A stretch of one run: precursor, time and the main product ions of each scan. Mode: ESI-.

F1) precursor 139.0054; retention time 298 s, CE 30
| m/z | rel. int. |
|---|---|
| 96.9585 | 999 |
| 139.0052 | 277 |

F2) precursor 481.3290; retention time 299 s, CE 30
| m/z | rel. int. |
|---|---|
| 73.9350 | 251 |
| 93.0275 | 232 |
| 168.0610 | 250 |
| 214.9403 | 264 |
| 366.2377 | 307 |
| 391.2320 | 999 |

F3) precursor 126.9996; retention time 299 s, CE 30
| m/z | rel. int. |
|---|---|
| 70.4228 | 904 |
| 71.0700 | 989 |
| 85.0949 | 999 |

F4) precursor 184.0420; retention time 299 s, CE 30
| m/z | rel. int. |
|---|---|
| 94.9787 | 26 |
| 166.0313 | 100 |
| 182.0272 | 18 |
| 184.0421 | 999 |

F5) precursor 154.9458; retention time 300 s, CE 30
| m/z | rel. int. |
|---|---|
| 126.0118 | 7 |
| 154.9458 | 999 |

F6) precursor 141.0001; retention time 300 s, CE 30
| m/z | rel. int. |
|---|---|
| 78.0011 | 999 |
| 78.1130 | 638 |
| 86.8695 | 729 |
| 94.9233 | 628 |
| 96.0713 | 903 |
| 96.8726 | 701 |
| 100.0119 | 657 |
| 118.0810 | 823 |
| 121.8932 | 703 |
| 126.9297 | 627 |
| 127.1173 | 729 |

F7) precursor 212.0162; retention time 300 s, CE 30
| m/z | rel. int. |
|---|---|
| 92.0490 | 340 |
| 134.0267 | 54 |
| 136.0421 | 266 |
| 140.9998 | 375 |
| 146.0959 | 572 |
| 148.1115 | 999 |
| 156.0108 | 227 |

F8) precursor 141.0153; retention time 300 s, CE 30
| m/z | rel. int. |
|---|---|
| 76.9121 | 849 |
| 114.8135 | 950 |
| 121.0397 | 999 |

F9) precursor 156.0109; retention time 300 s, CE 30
| m/z | rel. int. |
|---|---|
| 78.9717 | 19 |
| 79.9794 | 34 |
| 92.0490 | 430 |
| 156.0110 | 999 |

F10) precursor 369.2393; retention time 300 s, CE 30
| m/z | rel. int. |
|---|---|
| 203.1688 | 999 |
| 323.1234 | 700 |
| 328.0689 | 594 |
| 356.6679 | 599 |

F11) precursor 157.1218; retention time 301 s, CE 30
| m/z | rel. int. |
|---|---|
| 75.0069 | 38 |
| 93.0523 | 56 |
| 94.9518 | 28 |
| 96.9743 | 39 |
| 98.9377 | 134 |
| 113.9246 | 586 |
| 121.8555 | 26 |
| 157.1218 | 999 |

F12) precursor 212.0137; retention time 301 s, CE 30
| m/z | rel. int. |
|---|---|
| 92.0489 | 341 |
| 134.0265 | 45 |
| 136.0419 | 227 |
| 140.9999 | 316 |
| 146.0959 | 481 |
| 148.1115 | 999 |
| 156.0109 | 202 |
| 212.0102 | 54 |

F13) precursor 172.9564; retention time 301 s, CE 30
| m/z | rel. int. |
|---|---|
| 154.9458 | 999 |
| 172.9564 | 192 |

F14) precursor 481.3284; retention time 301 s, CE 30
| m/z | rel. int. |
|---|---|
| 76.0135 | 491 |
| 76.8245 | 481 |
| 201.3372 | 999 |
| 391.2318 | 816 |

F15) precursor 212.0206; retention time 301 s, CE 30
| m/z | rel. int. |
|---|---|
| 92.0490 | 265 |
| 134.0265 | 61 |
| 136.0422 | 243 |
| 140.9999 | 294 |
| 146.0959 | 453 |
| 148.1116 | 999 |
| 156.0107 | 208 |

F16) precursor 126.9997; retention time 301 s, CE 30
| m/z | rel. int. |
|---|---|
| 120.4155 | 999 |

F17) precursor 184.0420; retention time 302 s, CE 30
| m/z | rel. int. |
|---|---|
| 73.9842 | 13 |
| 76.9684 | 30 |
| 94.9791 | 51 |
| 166.0313 | 86 |
| 176.0234 | 13 |
| 182.0262 | 16 |
| 184.0420 | 999 |

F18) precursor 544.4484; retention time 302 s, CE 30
| m/z | rel. int. |
|---|---|
| 139.8195 | 711 |
| 201.7652 | 999 |
| 280.3121 | 778 |
| 393.2459 | 856 |

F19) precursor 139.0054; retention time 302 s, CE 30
| m/z | rel. int. |
|---|---|
| 96.9584 | 999 |
| 139.0051 | 282 |

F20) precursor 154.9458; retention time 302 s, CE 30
| m/z | rel. int. |
|---|---|
| 72.9909 | 11 |
| 154.9458 | 999 |

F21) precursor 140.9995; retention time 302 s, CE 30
| m/z | rel. int. |
|---|---|
| 79.8886 | 846 |
| 89.3894 | 826 |
| 95.1641 | 866 |
| 98.7275 | 962 |
| 99.2962 | 922 |
| 104.3088 | 831 |
| 107.8718 | 804 |
| 134.9938 | 999 |

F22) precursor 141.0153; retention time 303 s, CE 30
| m/z | rel. int. |
|---|---|
| 84.9837 | 971 |
| 89.0901 | 999 |
| 141.0183 | 889 |

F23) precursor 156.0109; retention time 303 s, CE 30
| m/z | rel. int. |
|---|---|
| 79.9793 | 28 |
| 92.0489 | 430 |
| 156.0109 | 999 |

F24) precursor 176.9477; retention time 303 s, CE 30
| m/z | rel. int. |
|---|---|
| 156.9415 | 999 |
| 158.9373 | 88 |
| 176.9483 | 180 |

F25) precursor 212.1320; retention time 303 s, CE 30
| m/z | rel. int. |
|---|---|
| 92.0490 | 329 |
| 136.0421 | 262 |
| 140.9999 | 347 |
| 146.0958 | 490 |
| 148.1116 | 999 |
| 156.0107 | 240 |

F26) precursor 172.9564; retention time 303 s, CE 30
| m/z | rel. int. |
|---|---|
| 154.9458 | 999 |
| 172.9564 | 200 |

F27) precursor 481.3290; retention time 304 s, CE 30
| m/z | rel. int. |
|---|---|
| 86.0337 | 429 |
| 86.9932 | 426 |
| 88.8977 | 399 |
| 107.0626 | 508 |
| 110.9319 | 423 |
| 191.8875 | 518 |
| 278.7267 | 408 |
| 362.1866 | 467 |
| 391.2301 | 999 |

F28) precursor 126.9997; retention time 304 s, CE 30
| m/z | rel. int. |
|---|---|
| 80.3418 | 945 |
| 102.6299 | 953 |
| 104.4640 | 999 |

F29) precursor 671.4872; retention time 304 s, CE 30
| m/z | rel. int. |
|---|---|
| 70.8650 | 488 |
| 78.8042 | 477 |
| 79.6409 | 541 |
| 86.4303 | 447 |
| 139.3606 | 470 |
| 304.2169 | 999 |
| 598.8094 | 551 |

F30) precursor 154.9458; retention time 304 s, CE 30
| m/z | rel. int. |
|---|---|
| 139.4668 | 12 |
| 154.9458 | 999 |

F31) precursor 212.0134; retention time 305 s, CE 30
| m/z | rel. int. |
|---|---|
| 92.0490 | 309 |
| 134.0268 | 47 |
| 136.0421 | 218 |
| 140.9999 | 327 |
| 146.0959 | 439 |
| 148.1115 | 999 |
| 156.0111 | 170 |
| 212.0108 | 50 |

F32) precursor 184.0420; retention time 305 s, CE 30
| m/z | rel. int. |
|---|---|
| 76.9683 | 45 |
| 94.9786 | 24 |
| 158.9596 | 12 |
| 166.0313 | 93 |
| 182.0272 | 18 |
| 184.0420 | 999 |

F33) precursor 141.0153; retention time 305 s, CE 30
| m/z | rel. int. |
|---|---|
| 71.5806 | 999 |
| 75.9628 | 899 |
| 85.8759 | 935 |

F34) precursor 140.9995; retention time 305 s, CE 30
| m/z | rel. int. |
|---|---|
| 80.3595 | 919 |
| 89.7652 | 919 |
| 126.8674 | 999 |
| 127.1045 | 955 |
| 127.5973 | 810 |

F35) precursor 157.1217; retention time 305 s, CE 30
| m/z | rel. int. |
|---|---|
| 93.0522 | 68 |
| 98.9378 | 101 |
| 113.9247 | 465 |
| 157.1218 | 999 |

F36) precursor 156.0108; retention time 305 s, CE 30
| m/z | rel. int. |
|---|---|
| 78.9719 | 19 |
| 79.9795 | 41 |
| 92.0490 | 443 |
| 156.0109 | 999 |

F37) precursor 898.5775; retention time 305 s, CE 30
| m/z | rel. int. |
|---|---|
| 141.0153 | 999 |
| 265.1171 | 45 |
| 304.1935 | 66 |
| 304.2263 | 62 |
| 373.1732 | 41 |
| 762.8274 | 47 |

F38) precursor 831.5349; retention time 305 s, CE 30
| m/z | rel. int. |
|---|---|
| 152.9943 | 60 |
| 269.2476 | 999 |
| 749.5309 | 440 |

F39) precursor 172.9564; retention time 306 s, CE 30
| m/z | rel. int. |
|---|---|
| 154.9458 | 999 |
| 172.9563 | 199 |

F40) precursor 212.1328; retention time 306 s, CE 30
| m/z | rel. int. |
|---|---|
| 92.0490 | 341 |
| 134.0265 | 49 |
| 136.0421 | 251 |
| 140.9998 | 324 |
| 146.0959 | 515 |
| 148.1116 | 999 |
| 156.0109 | 220 |

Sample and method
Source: Homo sapiens
MS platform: Thermo Q Exactive Plus Orbitrap
Time: time point 5
Material: jejunum lumen supernatant
Method: CSH, negative mode
Sample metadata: factor: Time point 5
Data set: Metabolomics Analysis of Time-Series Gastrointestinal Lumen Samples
